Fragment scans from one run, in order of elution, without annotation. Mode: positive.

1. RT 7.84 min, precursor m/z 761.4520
535.430 = 100%
536.434 = 37%
325.220 = 17%
551.248 = 11%
761.452 = 9%
537.435 = 7%
184.045 = 6%
285.224 = 4%
607.391 = 4%
230.970 = 3%

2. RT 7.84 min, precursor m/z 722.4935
551.327 = 100%
495.260 = 98%
607.390 = 83%
663.455 = 50%
552.329 = 42%
608.395 = 40%
496.265 = 29%
664.459 = 22%
439.195 = 16%
609.400 = 9%

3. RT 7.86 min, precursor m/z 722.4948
551.327 = 100%
495.261 = 92%
607.389 = 77%
663.455 = 40%
552.330 = 33%
608.393 = 29%
496.265 = 28%
664.459 = 20%
439.196 = 19%
685.438 = 9%

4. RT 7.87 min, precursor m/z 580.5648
310.258 = 100%
311.262 = 21%
562.552 = 13%
344.340 = 9%
563.556 = 6%
345.341 = 3%
580.569 = 3%

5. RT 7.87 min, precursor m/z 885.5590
885.559 = 100%
612.258 = 9%
569.241 = 8%
124.049 = 8%
611.249 = 8%
609.264 = 6%
847.546 = 4%
575.259 = 3%
610.261 = 3%
826.539 = 3%

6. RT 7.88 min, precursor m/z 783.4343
783.434 = 100%
122.059 = 98%
124.049 = 85%
561.447 = 84%
551.325 = 45%
607.392 = 38%
555.217 = 30%
495.261 = 27%
663.453 = 23%
562.451 = 20%

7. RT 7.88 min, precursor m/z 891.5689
613.264 = 100%
612.257 = 79%
891.567 = 46%
571.252 = 36%
569.241 = 31%
614.268 = 30%
570.244 = 23%
572.254 = 17%
611.253 = 16%
568.263 = 15%

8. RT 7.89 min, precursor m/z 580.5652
310.258 = 100%
311.263 = 16%
562.555 = 10%
344.339 = 5%
124.050 = 4%
563.553 = 4%
345.342 = 3%
74.014 = 3%
580.570 = 3%
123.046 = 2%

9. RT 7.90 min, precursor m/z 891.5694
612.259 = 100%
613.264 = 98%
891.567 = 45%
571.253 = 37%
614.265 = 33%
569.247 = 27%
888.574 = 23%
570.246 = 22%
849.552 = 18%
611.255 = 18%

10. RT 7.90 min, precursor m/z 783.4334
122.059 = 100%
783.436 = 89%
561.448 = 83%
124.049 = 83%
551.325 = 39%
607.391 = 34%
495.262 = 26%
555.218 = 23%
663.455 = 22%
184.043 = 14%

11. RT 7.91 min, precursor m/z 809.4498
809.449 = 100%
587.464 = 21%
555.222 = 13%
184.045 = 11%
585.453 = 8%
588.466 = 8%
581.234 = 7%
311.244 = 5%
807.441 = 5%
547.470 = 4%

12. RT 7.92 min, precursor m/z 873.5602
595.254 = 100%
873.559 = 68%
535.231 = 55%
596.259 = 38%
593.275 = 31%
594.251 = 28%
536.232 = 17%
533.253 = 10%
592.269 = 10%
871.583 = 9%

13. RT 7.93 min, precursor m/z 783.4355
783.435 = 100%
561.447 = 80%
124.049 = 71%
122.059 = 67%
551.325 = 34%
607.390 = 31%
663.451 = 23%
495.258 = 21%
555.222 = 20%
562.451 = 17%

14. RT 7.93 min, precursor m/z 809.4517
809.451 = 100%
587.465 = 34%
555.219 = 14%
581.237 = 12%
585.453 = 8%
184.046 = 6%
285.223 = 5%
588.473 = 5%
807.424 = 4%
311.244 = 4%

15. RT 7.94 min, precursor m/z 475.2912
251.026 = 100%
307.094 = 79%
363.160 = 77%
364.167 = 21%
308.095 = 17%
252.029 = 13%
473.340 = 12%
124.050 = 7%
102.083 = 7%
179.079 = 7%

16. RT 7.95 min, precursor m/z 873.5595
595.253 = 100%
535.231 = 51%
873.560 = 50%
593.275 = 37%
596.258 = 33%
594.252 = 26%
536.232 = 17%
871.582 = 16%
592.266 = 12%
597.260 = 7%

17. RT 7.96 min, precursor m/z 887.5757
887.574 = 100%
827.559 = 10%
593.275 = 9%
591.260 = 9%
609.271 = 7%
885.564 = 6%
828.562 = 5%
592.263 = 4%
608.262 = 4%
533.250 = 3%

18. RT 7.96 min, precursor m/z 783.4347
783.435 = 100%
122.058 = 88%
561.447 = 74%
124.050 = 70%
551.325 = 40%
555.216 = 31%
495.258 = 28%
607.391 = 26%
663.455 = 20%
562.452 = 13%

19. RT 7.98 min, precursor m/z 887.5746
887.576 = 100%
609.267 = 22%
591.257 = 20%
610.278 = 10%
592.261 = 10%
827.549 = 8%
608.261 = 7%
593.270 = 6%
885.555 = 5%
828.556 = 4%

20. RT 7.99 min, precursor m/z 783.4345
783.436 = 100%
122.059 = 98%
561.446 = 72%
124.050 = 72%
555.219 = 34%
607.391 = 33%
551.326 = 31%
495.261 = 29%
663.457 = 23%
562.452 = 16%

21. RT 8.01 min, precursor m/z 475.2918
251.027 = 100%
307.096 = 87%
363.159 = 73%
308.096 = 23%
364.162 = 17%
252.029 = 16%
473.338 = 15%
101.018 = 8%
123.043 = 6%
109.059 = 6%

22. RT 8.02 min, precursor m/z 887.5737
887.575 = 100%
609.271 = 35%
591.262 = 29%
592.264 = 16%
610.273 = 14%
608.264 = 12%
575.262 = 10%
827.550 = 8%
593.274 = 8%
576.266 = 5%

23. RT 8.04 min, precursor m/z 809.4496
809.451 = 100%
587.464 = 26%
581.233 = 15%
555.219 = 13%
585.447 = 12%
556.222 = 7%
184.043 = 5%
547.468 = 5%
194.974 = 4%
311.238 = 4%

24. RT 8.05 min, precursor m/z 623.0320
623.033 = 100%
540.003 = 87%
558.013 = 35%
477.982 = 32%
475.988 = 19%
393.961 = 17%
455.979 = 16%
415.963 = 12%
351.948 = 10%
413.967 = 9%

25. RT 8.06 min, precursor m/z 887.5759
887.576 = 100%
575.263 = 88%
609.274 = 40%
591.256 = 37%
547.265 = 33%
576.266 = 31%
608.258 = 24%
885.562 = 23%
607.249 = 19%
592.263 = 17%

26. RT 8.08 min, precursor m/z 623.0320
540.003 = 100%
623.033 = 99%
477.984 = 38%
558.016 = 31%
455.980 = 19%
475.988 = 18%
393.961 = 17%
413.969 = 15%
331.940 = 11%
415.962 = 11%

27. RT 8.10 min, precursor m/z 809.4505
809.450 = 100%
587.461 = 19%
555.223 = 16%
581.244 = 10%
184.048 = 9%
585.444 = 6%
807.438 = 5%
353.254 = 5%
547.470 = 4%
588.474 = 4%

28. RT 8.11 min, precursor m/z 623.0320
623.032 = 100%
540.003 = 93%
477.982 = 36%
558.015 = 31%
475.989 = 20%
393.961 = 20%
455.980 = 16%
415.964 = 15%
413.967 = 14%
541.008 = 11%

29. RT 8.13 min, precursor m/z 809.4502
809.453 = 100%
587.465 = 25%
581.234 = 17%
555.221 = 16%
585.449 = 12%
586.456 = 8%
184.048 = 8%
588.466 = 6%
144.014 = 5%
285.227 = 5%

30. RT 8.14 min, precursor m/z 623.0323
623.032 = 100%
540.003 = 90%
477.985 = 32%
558.014 = 27%
393.961 = 21%
475.988 = 16%
455.979 = 14%
415.965 = 11%
541.005 = 11%
413.968 = 10%

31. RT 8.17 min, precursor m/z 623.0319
623.031 = 100%
540.003 = 90%
477.983 = 32%
558.014 = 31%
475.988 = 20%
455.980 = 18%
393.961 = 18%
413.967 = 12%
415.963 = 11%
541.004 = 9%

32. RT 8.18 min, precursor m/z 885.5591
591.259 = 100%
609.270 = 53%
592.263 = 36%
885.559 = 27%
610.272 = 20%
608.261 = 18%
549.247 = 15%
531.238 = 13%
593.267 = 10%
559.234 = 8%

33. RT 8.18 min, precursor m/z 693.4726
521.452 = 100%
522.457 = 45%
211.181 = 15%
237.201 = 12%
523.456 = 11%
311.243 = 9%
95.042 = 6%
111.076 = 5%
121.066 = 5%
109.061 = 5%

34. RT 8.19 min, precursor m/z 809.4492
809.449 = 100%
587.463 = 22%
555.219 = 18%
184.045 = 8%
585.445 = 7%
581.241 = 7%
194.974 = 5%
144.016 = 5%
198.946 = 4%
351.238 = 4%

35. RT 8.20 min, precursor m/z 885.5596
591.259 = 100%
609.268 = 61%
592.264 = 41%
885.558 = 23%
610.272 = 21%
608.261 = 19%
531.236 = 19%
549.248 = 15%
559.236 = 9%
593.268 = 8%

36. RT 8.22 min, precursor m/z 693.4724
521.453 = 100%
522.455 = 33%
237.199 = 10%
285.225 = 10%
211.181 = 9%
523.461 = 8%
311.246 = 7%
121.063 = 6%
149.098 = 5%
109.061 = 4%

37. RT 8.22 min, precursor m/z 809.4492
809.449 = 100%
587.462 = 17%
555.217 = 13%
585.448 = 9%
581.237 = 9%
194.977 = 7%
556.221 = 7%
588.463 = 6%
184.043 = 5%
198.946 = 3%

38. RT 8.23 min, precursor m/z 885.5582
591.260 = 100%
609.270 = 66%
592.264 = 38%
610.272 = 26%
885.558 = 21%
608.264 = 21%
531.234 = 18%
549.244 = 13%
559.232 = 10%
593.267 = 9%

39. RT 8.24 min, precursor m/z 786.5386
561.446 = 100%
122.058 = 98%
124.050 = 85%
783.434 = 75%
784.436 = 40%
562.447 = 35%
607.390 = 30%
555.217 = 29%
495.260 = 29%
551.329 = 29%

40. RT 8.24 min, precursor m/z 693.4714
521.453 = 100%
522.455 = 43%
211.181 = 12%
95.043 = 10%
285.225 = 9%
311.243 = 8%
237.199 = 7%
523.459 = 6%
109.060 = 6%
121.061 = 5%

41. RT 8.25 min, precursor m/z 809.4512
809.449 = 100%
587.465 = 23%
555.221 = 17%
581.231 = 13%
585.453 = 9%
184.045 = 8%
194.976 = 7%
583.247 = 6%
556.218 = 5%
807.447 = 4%

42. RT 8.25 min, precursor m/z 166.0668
124.050 = 100%
83.016 = 28%
148.055 = 18%
148.992 = 5%

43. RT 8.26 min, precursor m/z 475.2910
251.027 = 100%
363.160 = 87%
307.094 = 85%
308.095 = 18%
252.030 = 16%
364.165 = 12%
473.344 = 9%
123.005 = 8%
174.988 = 7%
122.059 = 7%

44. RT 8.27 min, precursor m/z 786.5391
122.058 = 100%
561.446 = 94%
124.050 = 90%
783.435 = 76%
784.434 = 49%
562.451 = 33%
555.219 = 33%
607.391 = 33%
551.325 = 30%
194.976 = 27%

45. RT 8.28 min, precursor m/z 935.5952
655.277 = 100%
935.592 = 65%
654.269 = 50%
656.280 = 42%
933.582 = 34%
657.291 = 30%
595.254 = 22%
535.228 = 20%
639.281 = 14%
551.263 = 14%

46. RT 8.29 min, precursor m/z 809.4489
809.450 = 100%
587.463 = 26%
555.215 = 13%
581.236 = 8%
194.976 = 8%
585.448 = 7%
184.044 = 6%
270.964 = 4%
583.242 = 4%
588.462 = 4%

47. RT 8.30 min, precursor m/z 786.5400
122.059 = 100%
561.447 = 80%
124.050 = 65%
783.435 = 56%
784.438 = 35%
562.450 = 32%
563.460 = 29%
551.325 = 28%
194.977 = 26%
607.391 = 26%

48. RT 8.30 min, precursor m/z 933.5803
655.277 = 100%
654.270 = 63%
656.277 = 55%
933.579 = 41%
595.257 = 32%
568.267 = 27%
535.234 = 27%
653.257 = 24%
596.258 = 17%
657.289 = 17%

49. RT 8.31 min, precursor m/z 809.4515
809.451 = 100%
587.462 = 21%
555.223 = 14%
581.237 = 13%
184.048 = 9%
585.450 = 6%
194.974 = 6%
583.239 = 5%
588.477 = 4%
807.448 = 4%

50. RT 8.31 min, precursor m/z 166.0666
124.050 = 100%
83.014 = 13%
148.054 = 12%
109.024 = 5%
95.006 = 5%
125.054 = 4%

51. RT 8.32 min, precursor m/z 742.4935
194.976 = 100%
607.393 = 18%
551.323 = 15%
547.470 = 13%
80.003 = 11%
495.260 = 11%
663.457 = 9%
569.450 = 9%
496.262 = 7%
608.393 = 6%

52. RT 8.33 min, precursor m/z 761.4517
535.431 = 100%
536.433 = 34%
325.220 = 15%
761.450 = 15%
184.045 = 14%
551.247 = 13%
102.086 = 9%
189.065 = 6%
326.224 = 5%
607.385 = 5%

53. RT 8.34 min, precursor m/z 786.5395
122.059 = 100%
783.436 = 82%
561.449 = 79%
124.050 = 78%
563.462 = 39%
784.441 = 38%
607.391 = 34%
562.451 = 32%
551.327 = 31%
663.455 = 26%

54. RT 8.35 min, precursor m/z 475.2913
307.093 = 100%
251.027 = 82%
363.161 = 61%
308.097 = 24%
473.334 = 16%
364.161 = 13%
109.025 = 10%
123.042 = 7%
472.321 = 7%
183.078 = 6%

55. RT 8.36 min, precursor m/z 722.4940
551.326 = 100%
495.261 = 91%
607.391 = 85%
663.455 = 37%
552.331 = 33%
608.394 = 33%
496.264 = 27%
664.458 = 23%
685.440 = 22%
439.197 = 12%

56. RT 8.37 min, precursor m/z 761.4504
535.430 = 100%
536.435 = 32%
761.453 = 16%
325.221 = 15%
102.087 = 13%
184.045 = 11%
551.247 = 11%
537.435 = 6%
495.256 = 4%
285.222 = 4%

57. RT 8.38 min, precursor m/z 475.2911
251.026 = 100%
363.160 = 98%
307.093 = 80%
473.339 = 23%
364.161 = 20%
308.096 = 17%
252.029 = 15%
197.051 = 10%
251.096 = 10%
114.056 = 7%

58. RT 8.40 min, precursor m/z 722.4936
551.326 = 100%
495.261 = 89%
607.391 = 85%
663.455 = 44%
552.329 = 40%
608.396 = 33%
496.263 = 30%
664.458 = 21%
685.436 = 20%
439.197 = 20%

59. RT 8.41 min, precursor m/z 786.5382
122.059 = 100%
124.049 = 83%
561.446 = 81%
783.435 = 73%
563.462 = 43%
551.326 = 35%
784.440 = 34%
562.452 = 30%
607.390 = 28%
663.458 = 26%

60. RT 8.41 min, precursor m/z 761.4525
535.430 = 100%
536.432 = 34%
325.218 = 15%
761.453 = 13%
102.085 = 13%
184.046 = 11%
537.436 = 8%
551.246 = 8%
551.327 = 4%
607.389 = 4%

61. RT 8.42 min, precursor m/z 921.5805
583.254 = 100%
599.285 = 98%
611.248 = 71%
598.279 = 54%
610.242 = 40%
584.258 = 38%
889.554 = 36%
861.560 = 35%
921.582 = 34%
582.248 = 33%

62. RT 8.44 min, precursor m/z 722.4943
551.326 = 100%
495.260 = 81%
607.392 = 75%
663.456 = 42%
552.331 = 35%
608.393 = 29%
496.264 = 28%
664.459 = 18%
439.194 = 15%
685.440 = 14%

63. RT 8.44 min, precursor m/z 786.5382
122.059 = 100%
124.049 = 90%
783.436 = 75%
561.447 = 72%
563.463 = 61%
784.440 = 43%
551.327 = 39%
607.390 = 39%
194.977 = 30%
495.260 = 29%

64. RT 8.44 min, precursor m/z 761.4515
535.429 = 100%
536.433 = 31%
325.220 = 16%
761.450 = 11%
551.244 = 9%
102.087 = 9%
184.045 = 6%
551.327 = 5%
607.389 = 5%
537.436 = 5%

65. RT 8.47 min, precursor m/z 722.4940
551.326 = 100%
495.260 = 89%
607.391 = 83%
663.455 = 43%
608.393 = 37%
552.328 = 31%
496.264 = 26%
664.458 = 24%
439.198 = 17%
685.439 = 13%

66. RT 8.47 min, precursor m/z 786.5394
122.059 = 100%
124.049 = 86%
561.446 = 65%
563.462 = 54%
783.435 = 49%
551.326 = 39%
607.388 = 39%
495.261 = 33%
663.455 = 30%
784.438 = 29%

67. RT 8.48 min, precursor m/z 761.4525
535.431 = 100%
536.432 = 33%
325.220 = 20%
102.086 = 15%
761.449 = 13%
551.244 = 11%
184.045 = 11%
537.437 = 6%
551.325 = 5%
285.227 = 4%

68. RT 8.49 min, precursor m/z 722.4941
551.326 = 100%
495.262 = 99%
607.391 = 73%
663.454 = 46%
552.332 = 40%
608.393 = 34%
496.265 = 31%
664.458 = 21%
439.195 = 16%
685.440 = 12%

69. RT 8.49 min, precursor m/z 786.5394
124.050 = 100%
122.059 = 97%
563.461 = 70%
561.448 = 66%
783.434 = 52%
551.326 = 44%
607.390 = 34%
784.438 = 32%
495.262 = 26%
562.452 = 20%

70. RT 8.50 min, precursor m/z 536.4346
363.161 = 100%
133.066 = 82%
282.262 = 73%
121.063 = 69%
157.069 = 67%
171.087 = 66%
161.101 = 65%
119.047 = 64%
159.085 = 63%
147.084 = 61%

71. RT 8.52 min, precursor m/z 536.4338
119.046 = 100%
157.069 = 88%
121.063 = 82%
171.087 = 65%
145.067 = 63%
133.065 = 60%
444.369 = 59%
159.085 = 56%
147.083 = 54%
197.106 = 52%

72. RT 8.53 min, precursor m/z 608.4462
171.086 = 100%
119.047 = 86%
177.134 = 72%
145.067 = 69%
157.069 = 65%
133.065 = 63%
121.063 = 63%
185.103 = 60%
183.089 = 51%
123.079 = 50%

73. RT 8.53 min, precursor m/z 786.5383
124.049 = 100%
122.059 = 65%
563.464 = 62%
561.447 = 51%
783.433 = 44%
551.327 = 41%
607.391 = 34%
495.261 = 32%
562.448 = 22%
663.457 = 21%

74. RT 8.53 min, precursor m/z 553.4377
119.048 = 100%
145.066 = 86%
157.069 = 83%
133.066 = 69%
550.626 = 68%
95.043 = 60%
121.063 = 60%
197.105 = 58%
159.085 = 56%
109.061 = 54%

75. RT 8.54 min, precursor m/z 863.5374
585.232 = 100%
586.236 = 36%
498.220 = 31%
525.211 = 25%
584.226 = 23%
496.206 = 16%
481.219 = 16%
863.541 = 15%
497.213 = 12%
499.223 = 10%

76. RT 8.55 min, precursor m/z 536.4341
119.048 = 100%
145.067 = 77%
133.065 = 76%
121.064 = 73%
157.069 = 71%
444.368 = 62%
147.083 = 61%
197.106 = 61%
171.087 = 61%
159.085 = 60%

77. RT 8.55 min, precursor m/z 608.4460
177.135 = 100%
119.047 = 83%
145.067 = 66%
121.063 = 61%
159.085 = 53%
157.068 = 50%
123.079 = 43%
171.088 = 42%
133.066 = 41%
444.370 = 40%

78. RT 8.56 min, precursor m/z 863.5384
585.233 = 100%
586.234 = 36%
525.209 = 30%
498.220 = 29%
584.226 = 24%
496.204 = 18%
481.218 = 15%
863.537 = 14%
497.210 = 13%
526.211 = 11%

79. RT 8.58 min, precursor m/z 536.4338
119.047 = 100%
157.069 = 85%
145.067 = 82%
133.065 = 80%
159.085 = 76%
171.087 = 73%
147.083 = 68%
197.106 = 67%
121.063 = 67%
105.029 = 63%

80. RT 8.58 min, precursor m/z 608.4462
119.047 = 100%
177.135 = 95%
145.067 = 89%
444.368 = 86%
147.083 = 79%
241.172 = 74%
137.097 = 73%
157.069 = 72%
189.137 = 67%
171.087 = 65%

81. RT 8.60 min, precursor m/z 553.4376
550.628 = 100%
157.070 = 66%
145.066 = 59%
133.066 = 59%
205.135 = 58%
147.083 = 58%
159.086 = 58%
119.047 = 55%
123.081 = 51%
121.064 = 50%

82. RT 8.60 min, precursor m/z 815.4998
589.478 = 100%
590.482 = 40%
812.468 = 26%
815.500 = 17%
351.240 = 12%
587.465 = 10%
813.475 = 10%
577.265 = 7%
353.254 = 7%
591.482 = 7%

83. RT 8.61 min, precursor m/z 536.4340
119.047 = 100%
145.068 = 87%
157.069 = 85%
171.087 = 84%
363.160 = 81%
159.085 = 78%
121.063 = 75%
147.083 = 68%
185.105 = 67%
197.106 = 64%

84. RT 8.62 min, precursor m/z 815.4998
589.479 = 100%
590.481 = 32%
812.464 = 15%
815.502 = 14%
813.472 = 9%
587.465 = 9%
351.238 = 8%
353.254 = 8%
591.488 = 8%
577.262 = 7%

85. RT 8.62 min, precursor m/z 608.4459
119.048 = 100%
121.063 = 86%
145.068 = 84%
147.084 = 69%
444.367 = 64%
157.070 = 63%
177.135 = 61%
175.118 = 59%
133.066 = 49%
107.044 = 47%

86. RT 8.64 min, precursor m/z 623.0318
623.032 = 100%
540.003 = 88%
477.983 = 33%
558.014 = 31%
475.988 = 19%
455.981 = 17%
393.961 = 16%
415.964 = 12%
413.968 = 12%
541.005 = 11%

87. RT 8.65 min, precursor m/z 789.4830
563.462 = 100%
124.049 = 53%
564.466 = 34%
561.446 = 29%
194.976 = 24%
495.262 = 17%
789.481 = 17%
607.391 = 17%
551.325 = 16%
663.453 = 14%

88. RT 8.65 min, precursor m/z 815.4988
589.480 = 100%
590.483 = 42%
812.470 = 22%
815.505 = 17%
813.472 = 14%
587.465 = 10%
351.237 = 9%
353.253 = 8%
591.484 = 8%
577.266 = 7%

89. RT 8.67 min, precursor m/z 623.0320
623.032 = 100%
540.003 = 88%
477.983 = 33%
558.014 = 28%
475.988 = 20%
393.960 = 18%
455.981 = 17%
413.967 = 12%
541.005 = 11%
415.963 = 11%

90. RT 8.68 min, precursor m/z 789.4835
563.463 = 100%
564.466 = 39%
194.976 = 36%
124.049 = 35%
561.447 = 29%
789.484 = 15%
495.263 = 12%
551.247 = 12%
551.325 = 11%
325.219 = 11%

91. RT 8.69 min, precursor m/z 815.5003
589.479 = 100%
812.470 = 55%
590.482 = 40%
813.470 = 27%
815.495 = 13%
811.470 = 12%
521.454 = 10%
591.486 = 9%
353.252 = 8%
587.466 = 7%

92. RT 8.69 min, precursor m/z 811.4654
811.466 = 100%
809.451 = 29%
589.478 = 15%
555.220 = 13%
583.251 = 12%
584.258 = 3%
581.236 = 3%
590.486 = 3%
556.223 = 3%
587.466 = 3%

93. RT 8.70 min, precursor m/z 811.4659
811.466 = 100%
809.451 = 32%
555.218 = 15%
583.250 = 15%
589.478 = 7%
198.948 = 5%
581.238 = 4%
556.221 = 4%
584.253 = 4%
270.971 = 3%

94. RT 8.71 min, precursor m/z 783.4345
783.434 = 100%
555.219 = 28%
122.059 = 26%
184.045 = 15%
118.084 = 7%
556.223 = 6%
124.049 = 5%
561.448 = 3%
123.062 = 2%
270.970 = 2%

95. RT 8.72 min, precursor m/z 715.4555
194.976 = 100%
521.453 = 20%
715.459 = 12%
713.393 = 8%
522.454 = 7%
543.435 = 6%
195.979 = 3%
176.965 = 3%
487.239 = 2%
544.438 = 2%

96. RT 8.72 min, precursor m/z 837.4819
837.482 = 100%
835.465 = 15%
581.235 = 11%
583.249 = 11%
783.434 = 8%
584.257 = 5%
834.455 = 3%
784.439 = 3%
582.229 = 2%
329.019 = 2%

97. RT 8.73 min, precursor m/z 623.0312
565.121 = 100%
621.415 = 32%
579.152 = 31%
579.929 = 27%
623.035 = 26%
566.121 = 23%
118.085 = 22%
620.447 = 21%
540.007 = 21%
122.057 = 20%

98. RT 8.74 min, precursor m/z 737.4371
737.438 = 100%
198.948 = 70%
216.961 = 10%
509.221 = 7%
487.236 = 5%
461.223 = 3%
273.161 = 3%
194.977 = 3%
483.204 = 3%
435.181 = 3%

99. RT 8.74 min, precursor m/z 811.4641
811.463 = 100%
809.449 = 48%
198.948 = 36%
583.249 = 16%
555.219 = 15%
581.235 = 7%
216.959 = 6%
347.183 = 5%
556.221 = 5%
489.255 = 3%

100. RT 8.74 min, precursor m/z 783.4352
783.435 = 100%
555.220 = 28%
556.223 = 7%
781.431 = 3%
597.490 = 3%
146.948 = 2%
781.556 = 2%
780.561 = 2%
184.044 = 2%
721.480 = 1%

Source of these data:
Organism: Pseudo-nitzschia multistriata
Acquired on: impact HD
Sample: material: cells (endometabolome)
Data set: Pseudo-nitzschia multistriata
Accession: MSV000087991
